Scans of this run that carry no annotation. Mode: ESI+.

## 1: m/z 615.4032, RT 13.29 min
strong (>30%): 279.194 597.382 615.396
medium (5-30%): 107.097 108.043 270.102 276.108 293.123 295.124 297.118 301.143 311.124 312.126 321.109 350.118 351.139 358.190 360.228 373.082 383.132 393.192 394.137 440.159 452.164 488.185 549.219 579.370 580.388 581.232 583.246 596.272 598.401 599.187 612.348 613.180 613.348

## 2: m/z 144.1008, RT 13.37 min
strong (>30%): 97.002 112.015 113.038 114.031 115.018
medium (5-30%): 115.970 125.852

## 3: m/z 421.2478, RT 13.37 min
strong (>30%): 269.127 421.247
weak (<5%): 119.079 169.076 270.120 387.255 419.235

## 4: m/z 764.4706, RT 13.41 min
strong (>30%): 764.468
medium (5-30%): 129.101
weak (<5%): 136.067 258.160 265.143 269.102 286.144 292.166 304.169 310.091 315.210 324.114 338.135 344.232 347.222 350.121 357.228 358.188 360.226 361.220 379.250 396.319 400.354 401.352 402.339 403.227 421.222 422.231 439.230 440.242 453.182 467.205 479.219 480.216 481.196 762.340

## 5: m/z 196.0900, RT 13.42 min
strong (>30%): 115.051 117.053
medium (5-30%): 89.042 95.057 103.054 107.056 114.061 119.050 119.946 128.060 130.046 139.053 142.049 143.060 153.104
weak (<5%): 125.062

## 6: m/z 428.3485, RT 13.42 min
strong (>30%): 428.347
medium (5-30%): 98.093
weak (<5%): 95.080 100.072 103.049 105.067 107.049 123.081 144.045 267.123 271.146 287.348 291.216 295.119 297.114 299.143 344.216 350.166 380.331 381.327 382.313 383.317 384.108 385.156 391.279 392.286 393.251 396.319 398.354 409.257 410.263 411.291 412.146 412.280 425.953 426.299

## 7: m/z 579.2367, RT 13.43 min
strong (>30%): 269.107 297.099 340.107 579.238
medium (5-30%): 270.109 298.104 312.110 341.111
weak (<5%): 268.101 311.097 337.123 424.166

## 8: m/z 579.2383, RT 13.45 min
strong (>30%): 269.108 297.102 340.107 579.236
medium (5-30%): 268.100 270.108 298.105 341.109
weak (<5%): 312.110

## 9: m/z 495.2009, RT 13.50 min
strong (>30%): 130.082 366.129 493.298
medium (5-30%): 88.066 96.036 119.123 148.096 257.191 275.118 276.093 277.098 284.141 304.247 316.192 319.081 320.103 321.117 324.124 332.234 335.149 335.231 339.135 350.120 373.107 379.231 385.173 393.247 407.151 412.276 460.285 468.349 475.220 477.307 478.922 482.042 493.078

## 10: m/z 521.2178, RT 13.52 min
strong (>30%): 130.084 295.127 392.144 393.142
medium (5-30%): 91.048 107.062 108.041 132.041 140.080 270.076 271.076 288.084 296.149 297.066 300.130 303.177 309.144 310.096 316.053 322.126 323.113 330.138 340.127 355.209 361.243 364.137 365.145 387.137 404.221 405.268 443.214 465.364 484.353 490.146 502.219 519.363

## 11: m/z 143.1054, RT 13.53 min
strong (>30%): 112.017 113.026
medium (5-30%): 113.262 118.404
weak (<5%): 112.765

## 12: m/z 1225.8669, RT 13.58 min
strong (>30%): 355.263 373.273 799.569 817.580 818.584
medium (5-30%): 356.265 374.276 391.284 800.572 819.584
weak (<5%): 375.277 781.557 801.580

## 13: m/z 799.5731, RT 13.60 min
strong (>30%): 355.262 356.266 373.272 374.276
medium (5-30%): 357.267 375.275 391.286 392.288

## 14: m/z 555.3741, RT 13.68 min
strong (>30%): 102.091 319.165 324.114 553.259
medium (5-30%): 91.045 100.032 107.077 113.058 247.090 272.140 276.071 285.110 296.116 306.370 307.096 309.145 313.102 319.283 320.162 323.123 325.118 327.654 337.131 344.126 371.222 378.144 378.304 421.269 478.311 508.251 516.384 523.275 525.223 536.360 541.322 552.257

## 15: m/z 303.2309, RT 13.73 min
strong (>30%): 95.085 97.993 105.068 106.064 107.043 115.057 119.091 120.081 123.094 133.108 136.073 145.089 159.148 270.079 285.218 286.152 301.154
medium (5-30%): 91.053 103.049 107.107 108.087 109.080 118.081 121.092 127.010 135.050 259.115 269.125 272.086 273.068 276.058 283.977 284.197 285.731 290.075

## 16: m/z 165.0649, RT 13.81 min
strong (>30%): 105.071 106.070
medium (5-30%): 81.990 96.044 103.051 104.048 108.086 112.037 120.041
weak (<5%): 125.838

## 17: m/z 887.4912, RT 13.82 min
strong (>30%): 382.153
medium (5-30%): 250.085 281.088 310.085 330.113 334.147 337.095 361.092 382.304 383.151 384.158 385.139 393.233 409.129 411.391 415.311 425.158 427.044 430.328 446.280 453.175 465.320 479.220 481.171 485.253 500.902 507.210 511.141 523.270 530.126 544.289 547.390 618.360 627.351 641.154 680.239

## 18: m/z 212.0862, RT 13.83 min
strong (>30%): 113.031 115.054 140.049
medium (5-30%): 91.062 96.082 98.057 100.078 103.060 105.038 107.054 109.071 112.015 114.044 116.051 130.060 136.093 137.080 141.053 144.034 166.053 167.078 169.071 185.081 185.170

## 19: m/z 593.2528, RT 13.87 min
strong (>30%): 269.108 340.105 593.256
medium (5-30%): 297.103 298.104 312.111 341.106 591.277
weak (<5%): 99.054 105.078 180.068 264.151 268.089 270.106 285.095 291.157 296.108 305.121 307.146 311.110 324.180 325.211 337.130 350.131 351.149 353.133 374.148 380.142 478.191 479.184 481.186 529.143 565.433 573.348 574.221 579.360

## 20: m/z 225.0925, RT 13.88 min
strong (>30%): 112.038
medium (5-30%): 90.040 91.055 94.026 95.006 97.000 98.036 104.072 105.066 107.043 107.100 109.077 110.035 113.037 115.053 116.004 119.104 121.033 122.019 123.015 130.065 140.030 147.050 153.075 154.061 156.067 165.061 184.059

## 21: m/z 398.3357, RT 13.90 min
strong (>30%): 398.341
medium (5-30%): 98.093
weak (<5%): 99.095 105.069 107.085 396.316

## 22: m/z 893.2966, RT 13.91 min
strong (>30%): 350.124 351.131 656.284 657.284 658.280
medium (5-30%): 189.841 301.202 352.130 462.200 477.285 502.216 509.582 528.209 542.190 570.875 752.265
weak (<5%): 314.111 329.108 380.130 398.355 405.283 408.125 409.079 444.138 453.194 507.212 518.250 530.106 625.238 659.267 681.460 713.876 805.271

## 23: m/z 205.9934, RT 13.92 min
strong (>30%): 95.010
medium (5-30%): 93.048 94.073 96.009 103.051 104.047 105.027 116.051 120.067 123.077 129.080 129.148 130.061

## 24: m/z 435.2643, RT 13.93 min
strong (>30%): 255.110 367.226 368.227 377.263 385.233 401.263 417.265 419.278
medium (5-30%): 107.079 137.133 143.085 146.050 155.079 273.109 275.136 277.192 281.099 290.188 298.118 303.210 307.185 321.118 331.211 339.212 343.217 345.242 348.130 349.204 364.124 378.164 379.261 386.233 400.288 415.266 418.159 433.206

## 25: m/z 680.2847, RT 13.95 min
strong (>30%): 394.150 680.284
medium (5-30%): 310.097 350.125 351.148 362.127 395.160 398.339 678.430
weak (<5%): 130.045 269.102 307.114 312.114 314.104 319.136 320.116 321.122 323.182 329.045 338.126 340.096 348.120 349.111 352.147 353.218 363.123 365.154 376.132 379.235 381.264 386.126 393.166 399.340 404.129 464.250 479.216

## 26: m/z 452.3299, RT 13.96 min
strong (>30%): 398.304 399.304
medium (5-30%): 105.067 107.083 119.085 268.106 269.101 295.120 312.105 319.241 324.107 337.255 367.221 385.240 386.231 410.153 416.312 450.297
weak (<5%): 282.118 397.278 417.287 434.334

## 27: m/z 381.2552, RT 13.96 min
strong (>30%): 379.244 381.258
medium (5-30%): 134.044 182.052 250.109 347.245
weak (<5%): 319.244

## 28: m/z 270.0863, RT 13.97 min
strong (>30%): 91.052 93.067 105.068 106.067 117.065 118.074 121.032 140.049 167.059 180.094 270.088
medium (5-30%): 95.008 103.069 107.083 110.105 111.072 115.045 116.059 123.116 124.029 125.092 130.017 133.099 135.086 136.115 140.134 141.057 154.071 163.113 185.063 223.055 225.082 257.984 267.964 268.114 268.317

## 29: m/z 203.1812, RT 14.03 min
strong (>30%): 105.073
medium (5-30%): 91.049 94.021 95.077 103.057 106.069 107.095 122.076 125.066 133.102 146.072 147.112 162.063 170.059 188.128

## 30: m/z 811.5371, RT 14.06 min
strong (>30%): 389.268 390.267
medium (5-30%): 317.222 335.234 353.248 354.249 371.254 372.258 405.261 407.279
weak (<5%): 336.236 387.256 408.289

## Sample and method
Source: Bacillus subtilis
Acquired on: micrOTOF-Q II
Study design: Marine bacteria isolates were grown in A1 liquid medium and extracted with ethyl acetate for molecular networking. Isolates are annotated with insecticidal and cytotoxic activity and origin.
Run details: extract: ethyl acetate; insecticidal activity class: A; material: bacterial culture extract; method: C18 reverse phase, ESI positive, micrOTOF-Q II; medium: A1 liquid medium
Study: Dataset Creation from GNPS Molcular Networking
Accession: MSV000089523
